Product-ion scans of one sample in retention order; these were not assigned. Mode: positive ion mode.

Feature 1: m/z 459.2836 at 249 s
457.3056/38
457.2182/44
451.0186/76
448.8089/92
443.2808/62
440.2908/49
439.2439/53
417.1528/28
416.2069/49
415.2746/52
407.1807/64
337.0273/63
287.1571/53
282.1616/39
242.1381/49
241.1389/1000
228.1144/67
217.1395/65
205.1610/56
175.0901/77
169.0038/66
155.0955/69
130.0840/65
115.0723/100
105.0897/75

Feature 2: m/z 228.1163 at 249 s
209.0385/1000
118.9312/857
107.0452/254
81.0630/936

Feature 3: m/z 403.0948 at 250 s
401.2137/20
386.1480/23
386.0925/190
385.0908/675
377.1878/22
360.0757/59
359.1460/23
359.0745/444
343.0766/36
342.0640/43
341.0620/353
313.0701/35
297.0387/45
269.0409/35
238.0874/29
237.0739/432
194.0527/133
193.0476/1000
192.8200/21
149.0194/43
131.0675/21

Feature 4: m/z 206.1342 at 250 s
206.1367/1000
188.1287/185
170.1198/61
102.0525/53
95.0477/58

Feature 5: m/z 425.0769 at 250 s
425.0820/1000
393.4680/117
391.3217/52
386.1978/103
385.1129/99
340.1993/51
336.2099/35
331.1861/45
316.1908/37
314.2071/58
304.1492/44
257.1921/71
247.0805/49
221.1338/49
214.0677/76
191.1249/54
189.0087/42
177.1120/80
175.0933/55
171.0994/89
143.0814/50
133.1244/26
133.0853/159
117.0865/87

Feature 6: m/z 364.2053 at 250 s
347.9951/273
347.2012/333
347.1389/273
328.1827/449
317.9308/256
316.2099/1000
305.0793/256
301.1771/325
283.1673/197
280.1246/444
273.1479/197
258.1816/214
257.1526/312
255.1738/526
253.1719/231
251.1355/389
249.1749/295
243.1357/201
231.9111/214
226.1364/286
226.1027/461
220.1455/291
217.1191/218
198.0943/363
187.1149/291
177.9743/316
168.0843/419
101.0547/415

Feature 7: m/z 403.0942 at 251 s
387.2283/136
386.1009/120
385.2707/224
385.0884/811
367.2091/203
361.1895/55
361.0388/99
359.2071/138
359.0691/452
356.8257/143
342.0625/28
341.0616/1000
324.2097/111
319.1889/39
304.3346/51
297.0369/147
279.1689/131
277.2170/120
251.1754/168
246.9124/111
244.0577/76
238.0757/113
237.0730/825
214.0337/194
193.0471/747
173.0143/161

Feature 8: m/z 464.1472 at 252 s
462.2610/185
443.2032/208
430.1137/255
429.1166/396
416.2536/182
413.1833/234
402.2154/167
391.8386/193
385.0880/1000
333.1216/169
305.0438/195
283.1683/198
238.0823/177
237.0733/656
221.1526/211
220.1406/164
215.1220/193
177.1087/425
174.9953/237
167.0981/180
155.0985/284
139.0416/224
133.0837/500
121.0604/203
117.0379/224
99.9841/323
89.0574/227
87.0438/250

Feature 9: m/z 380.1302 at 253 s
378.2129/167
375.0708/253
365.1995/142
358.0627/349
344.1269/163
317.1691/161
299.0987/245
287.0680/155
277.0835/226
254.0226/138
246.1050/161
244.0856/215
244.0579/140
234.1151/149
231.0136/213
224.1239/155
220.0978/159
215.1066/172
213.0040/467
203.0620/1000
194.9885/266
191.1074/264
184.1672/161
181.0896/182
180.9749/228
176.9827/762
140.0386/193
89.0566/161

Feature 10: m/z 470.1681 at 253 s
394.0928/105
393.0836/85
380.6565/96
380.1341/153
376.0731/119
375.0702/538
358.0661/145
357.0597/351
333.0228/101
331.1184/178
315.0186/90
311.1172/150
308.1096/268
307.0228/108
301.1585/86
299.1025/1000
290.0925/152
236.0164/100
231.0158/109
213.0051/256
209.0640/102
194.9942/120
176.9860/542
176.9629/124
139.0355/145
133.0828/234
103.0406/89
89.0603/145

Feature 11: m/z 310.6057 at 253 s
308.8925/325
299.0975/514
297.1056/329
278.0748/264
265.0347/186
264.2397/186
250.0133/218
246.1927/150
236.1310/371
236.0297/271
232.0695/68
232.0185/275
231.0121/757
227.1468/275
213.0905/118
213.0034/1000
202.1623/229
183.8808/286
176.9821/714
165.8763/271
155.1052/361
139.0325/346
121.0952/257
121.0229/239
109.0298/232
95.9491/46
87.0471/350

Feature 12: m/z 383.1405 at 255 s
381.1891/254
368.2189/302
367.2072/275
349.1961/1000
347.1884/381
330.1835/455
320.1995/439
319.2273/661
308.2182/354
303.1985/339
302.1812/392
285.1789/286
285.1452/354
275.1923/339
269.1524/286
261.1642/281
257.1838/259
257.1084/238
241.1326/307
233.1121/339
219.0863/476
203.1771/625
187.1423/481
167.1124/254
165.0829/571
121.0354/365
113.0066/418
103.0729/508

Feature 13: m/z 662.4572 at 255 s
660.4915/647
660.4341/647
659.3480/623
659.1860/631
646.0151/697
621.6605/680
518.7433/705
496.1796/762
489.1968/631
488.2900/738
447.1556/623
431.2053/656
423.2163/738
403.1751/598
345.2166/852
344.0365/680
291.1920/959
288.1527/721
287.1794/861
283.2007/631
266.1722/672
236.1208/754
223.0906/688
191.1322/672
177.1087/1000
133.0867/688
131.0665/754
87.0603/918

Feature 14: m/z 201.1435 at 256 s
159.9730/265
158.9592/211
156.1377/205
145.1198/41
127.1080/1000
109.0997/379

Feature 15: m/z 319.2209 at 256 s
319.2254/912
302.2156/175
301.2150/724
301.1450/68
277.1760/257
274.2189/149
273.2202/1000
255.2094/268
245.2232/140
245.1536/81
236.2054/66
231.1693/207
211.1463/68
204.1805/137
203.1769/438
201.1970/97
199.1535/78
193.1224/116
191.1416/111
189.1608/62
185.1214/71
183.0694/75
175.1377/66
161.1169/65
160.1199/70
145.0984/125
121.0985/104
109.0953/86

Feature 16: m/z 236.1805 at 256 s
220.1619/197
219.1582/918
212.9897/104
202.1457/78
201.1484/607
189.9277/129
183.1721/134
170.1257/123
145.0977/218
135.0500/37
127.1347/123
127.1093/1000
127.0864/216
109.1013/274

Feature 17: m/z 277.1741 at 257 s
277.1782/1000
259.1691/18
257.3008/6
249.1808/6
233.1315/5
232.1787/17
231.1733/142
218.1041/6
214.1618/8
213.1616/38
203.1385/8
173.1311/13
172.0857/7
167.1047/20
139.1110/8
131.0839/9
123.0787/44
121.0981/18
121.0632/8
111.0788/21
109.1001/9
109.0652/8
97.0613/8

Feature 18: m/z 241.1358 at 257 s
241.1392/1000
210.1104/100
209.1075/100
195.1190/68
169.0749/61
157.0747/16
149.0231/39

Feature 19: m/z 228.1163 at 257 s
210.1077/115
209.1179/894
193.1552/471
109.1000/942
97.1013/1000

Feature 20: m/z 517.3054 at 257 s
513.2687/264
479.1997/129
461.1535/120
415.2790/173
396.9994/146
379.2328/139
338.1667/186
325.2008/157
307.1934/161
277.1783/137
277.1066/132
241.1445/1000
241.1051/173
239.1227/136
231.1685/132
214.0777/179
177.1120/202
175.0951/164
149.0229/168
145.1223/155
133.0861/309
131.0652/257
130.0844/146
118.0472/125
103.0353/162
102.0821/195
102.0693/302
89.0568/120

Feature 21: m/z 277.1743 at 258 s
277.1777/1000
275.1635/8
261.1804/14
260.1682/13
259.1687/68
232.1790/35
231.1718/207
215.1696/9
214.1623/11
213.1615/50
207.1390/10
205.1478/8
173.1278/22
168.1025/7
161.0934/8
149.1353/14
149.0974/27
140.1127/10
139.1104/13
131.0837/9
123.0775/7
121.0960/19
121.0620/22
111.0787/16
109.1023/13
109.0633/23
107.0687/8
99.9834/9

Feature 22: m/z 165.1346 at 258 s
165.1362/345
139.1273/63
138.1266/1000
121.0962/75
112.1211/49
111.9654/45
111.1149/541
97.0989/81
96.0801/192
82.0605/110

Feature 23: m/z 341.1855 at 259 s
339.2423/457
325.2292/529
323.0869/429
305.2040/357
300.2290/214
300.1549/700
300.1045/529
299.1592/700
291.1910/571
277.1855/386
276.1678/457
257.1887/614
245.0682/678
243.1834/1000
234.0300/271
225.1148/343
216.9753/364
200.8884/243
178.9986/393
173.1245/364
163.0751/357
147.0056/893

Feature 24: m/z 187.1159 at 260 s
187.1175/1000
168.8646/20
165.1070/33
164.9985/9
163.9528/47
163.1143/121
145.9446/49
127.0934/81
119.9740/54
110.0988/58

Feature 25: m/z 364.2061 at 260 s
346.2434/263
345.2157/263
325.1167/321
324.2276/309
318.1947/359
317.2043/202
316.1993/1000
311.1882/198
303.1879/496
302.1833/374
301.1836/309
300.1872/218
285.1769/229
271.1880/821
270.1941/305
255.1794/481
245.1563/382
243.1704/202
238.2073/263
233.1151/351
187.0911/210
163.0019/282
162.1046/218
161.0937/202
147.0772/302
145.0763/374
112.0323/260
107.0805/317

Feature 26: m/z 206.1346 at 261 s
206.1369/1000
188.1285/102
170.1157/51
165.1344/164
145.9295/46
138.8843/28
96.0816/68

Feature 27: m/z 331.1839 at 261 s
314.1733/33
313.1808/158
311.1542/41
298.0735/64
290.1552/37
286.1822/66
285.2262/67
285.1844/86
278.1685/48
267.1760/43
227.1412/141
215.1043/90
211.1146/45
209.1225/36
204.1080/92
203.1049/1000
201.1254/36
199.0723/58
189.1160/33
189.0909/66
179.0803/67
171.1142/80
171.0770/74
161.0948/38
157.1051/59
145.0661/59
139.0809/59
117.0757/38

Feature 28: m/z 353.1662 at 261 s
353.1681/1000
351.2119/405
333.2354/192
317.2007/168
313.0853/258
307.2183/247
306.2132/189
287.1923/168
278.2201/161
271.2007/163
271.1694/174
266.1711/205
265.1337/161
261.1592/211
251.1773/195
248.0375/153
245.1483/221
233.1107/163
203.0848/176
175.1275/158
163.1075/197
161.1309/203
145.0961/218
133.1002/195
125.0938/171
111.1108/168
101.0556/158
99.0857/182

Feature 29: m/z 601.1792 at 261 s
601.1872/1000
598.3282/109
569.2734/132
564.3066/116
535.0204/126
432.1868/98
420.2438/89
392.9593/109
391.2627/111
367.0244/91
361.1171/125
353.1720/103
345.1618/97
310.1959/117
272.1817/132
267.1676/152
221.1373/163
216.0884/92
209.0863/91
207.1387/126
196.0872/150
177.1091/390
175.0940/94
166.0870/139
138.0275/197
133.0955/185
126.0636/103
89.0623/170

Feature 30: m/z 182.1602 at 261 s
159.9716/475
141.9562/207
139.0364/1000
137.1264/306
118.9424/395
100.9320/318
97.9642/847

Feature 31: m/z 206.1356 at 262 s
188.1272/1000
170.1182/589
104.0700/750

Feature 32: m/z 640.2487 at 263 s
638.4415/144
637.4079/461
624.2430/228
623.2342/298
605.2272/116
605.1991/113
604.3630/152
602.1501/113
592.3740/144
523.1768/139
441.2542/144
402.1756/118
396.2007/116
389.1889/126
386.0934/177
385.0904/1000
353.9711/126
341.0695/172
337.0597/177
326.2099/113
277.0967/115
237.0761/111
219.0186/119
195.1185/131
193.0481/512
179.0608/195
177.1146/133
133.0822/187

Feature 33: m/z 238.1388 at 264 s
238.1411/1000
214.0560/38
203.1900/83
191.1047/61
179.1253/125
178.1226/428
177.9864/23
162.1316/13
108.0851/106

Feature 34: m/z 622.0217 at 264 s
622.0280/1000
555.2427/62
540.0002/118
514.9120/43
475.1627/40
414.1947/62
413.9952/43
397.2187/51
385.0836/41
376.2152/48
372.1609/48
335.0121/42
333.9548/63
331.9684/48
311.9478/56
295.9254/57
291.9312/53
282.1685/46
246.9128/51
245.9757/44
243.1501/66
234.8941/47
232.1527/55
224.0916/60
220.1488/43
186.9666/50
133.0858/54
89.0593/121

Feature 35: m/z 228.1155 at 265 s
213.1370/529
211.1234/494
209.1242/483
193.1559/598
182.9563/839
155.1293/966
145.9258/966
134.0994/149
101.0604/1000

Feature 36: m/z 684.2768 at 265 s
682.4284/316
682.3833/184
681.4370/1000
678.6116/175
668.2682/125
667.3461/134
667.2632/336
645.4254/164
621.0286/152
567.3975/143
497.0998/132
437.2403/144
429.1140/258
386.0895/377
385.0932/872
363.1463/143
363.1148/121
341.0564/126
335.2169/177
282.1097/170
280.1142/143
269.1921/144
238.0104/125
193.0517/172
177.1147/164
121.0827/135
117.0883/195
89.0532/132

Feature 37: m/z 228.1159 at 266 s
212.2004/326
211.1715/1000
211.1292/130
191.1457/230
149.0368/245
133.0965/59
129.0907/333
109.1006/267
95.0858/419

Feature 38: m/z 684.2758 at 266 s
684.2797/122
682.5135/130
682.4372/604
682.3885/87
681.6141/89
681.4337/1000
665.6151/101
643.3463/80
614.3391/120
596.9672/88
582.8302/107
459.2040/91
429.1259/79
423.9848/109
411.1503/124
386.1021/115
385.0891/212
385.0573/88
347.9463/79
338.2112/95
322.1803/87
228.1194/84
221.1312/87
193.0452/80
176.0710/104
175.0923/122
161.1064/86
129.0627/96

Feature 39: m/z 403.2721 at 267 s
321.1278/27
271.2435/165
270.2411/1000
254.2051/29
226.2164/31

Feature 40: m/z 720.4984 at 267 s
718.4728/1000
706.4611/625
703.4859/731
685.1994/827
682.3353/789
679.4093/750
673.3787/817
660.3481/654
516.8856/731
495.0334/759
455.1107/817
447.0897/663
369.1578/712
357.1659/1000
351.2424/759
317.0764/875
288.0995/866
241.1291/635
229.1287/961
228.9862/779
221.1321/644
205.1697/702
201.1500/817
178.0930/644
175.0342/866
158.9734/759
147.0981/635
125.0608/827

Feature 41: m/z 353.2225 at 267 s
353.2230/231
351.1704/165
336.2286/194
335.2193/1000
333.1642/172
319.2246/172
311.1766/141
307.2255/506
299.2023/147
290.2174/227
289.2171/946
287.1981/198
274.1888/136
272.2018/174
271.2032/196
259.2065/141
253.2005/227
247.1999/221
245.1959/167
243.2097/545
226.0544/128
203.1051/161
191.1227/145
190.1232/200
161.1124/136
147.0984/147
139.1105/194
126.0935/151

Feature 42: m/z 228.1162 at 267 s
228.1159/1000
211.1696/115
193.1626/91
151.1421/121
133.0973/95
127.0500/132
81.0680/101

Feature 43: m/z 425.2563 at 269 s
425.2604/1000
419.2754/372
412.2830/252
409.2999/292
389.9973/212
389.2452/305
384.0078/217
380.1828/181
368.2585/319
353.1102/248
318.2140/195
309.1890/252
301.2173/173
293.1550/332
271.2390/575
270.2358/372
232.1094/398
226.1018/314
214.1271/341
151.0839/350
133.0865/562
103.0763/478
101.0644/478

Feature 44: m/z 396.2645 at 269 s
396.2694/153
394.2585/333
393.2112/369
389.9178/67
379.3044/220
359.1870/177
357.1987/1000
357.0866/365
336.1956/200
335.1872/173
332.1150/235
323.8679/180
321.7701/302
313.2322/227
305.1736/192
277.1843/235
249.1763/141
248.0504/239
227.1724/404
205.1400/157
191.1263/588
161.1245/337
147.1005/200
133.0853/980
132.0657/47
97.0612/271

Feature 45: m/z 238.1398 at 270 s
238.1407/1000
207.0890/78
207.0672/200
202.9720/37
200.0567/41
197.8915/95
178.8445/47
178.1220/796

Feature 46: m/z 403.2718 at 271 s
271.2405/38
270.2404/187
254.2138/23
227.2165/143
226.2145/1000
147.0977/34

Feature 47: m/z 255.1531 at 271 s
255.1536/708
196.1427/120
195.1372/1000
193.1600/116
177.1264/83
139.0566/96
109.0991/153

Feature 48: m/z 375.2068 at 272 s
375.2103/1000
373.2130/235
371.1912/72
370.3591/40
355.2860/172
341.1938/128
340.2275/153
338.2107/91
307.2033/163
286.9987/212
285.0377/95
271.2102/212
270.2382/174
268.2215/163
257.1811/151
147.1018/146

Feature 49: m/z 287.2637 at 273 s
287.2630/1000
285.2807/132
284.9246/50
270.1863/162
270.1593/110
269.2097/110
269.1074/80
227.2173/355
226.2151/974
213.1058/86
213.0870/92
204.0554/89
195.1060/127
189.0101/85
183.1322/23
156.9987/82
139.0694/132
129.0526/97
107.0814/123

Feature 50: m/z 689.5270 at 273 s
687.3677/487
673.8641/299
673.4366/193
591.3784/204
538.2034/188
510.9789/238
495.1601/182
492.3423/182
473.3012/212
423.0599/310
394.6865/238
381.9949/209
367.2582/341
364.1270/201
355.1794/188
345.2761/1000
337.1976/190
334.1067/196
325.1227/185
241.1322/220
237.0771/484
228.7965/190
226.2099/698
181.0865/220
133.0887/487
101.0566/220
87.0771/386
87.0411/228

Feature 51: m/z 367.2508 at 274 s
367.2523/1000
364.4125/65
352.1829/86
351.0084/112
350.1928/167
349.1365/88
331.1941/117
324.8795/55
313.1800/176
297.1802/97
287.2068/132
285.1826/94
257.1908/114
226.2130/146
222.1815/65
198.8907/77
181.1205/121
161.0174/70
156.9620/80
144.0404/80
124.0497/167
122.0973/108

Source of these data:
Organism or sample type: Homo sapiens
Instrument: maXis
Preparation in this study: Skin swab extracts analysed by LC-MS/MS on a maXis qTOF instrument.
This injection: material: skin swab extract
Project: skin swabs
Repository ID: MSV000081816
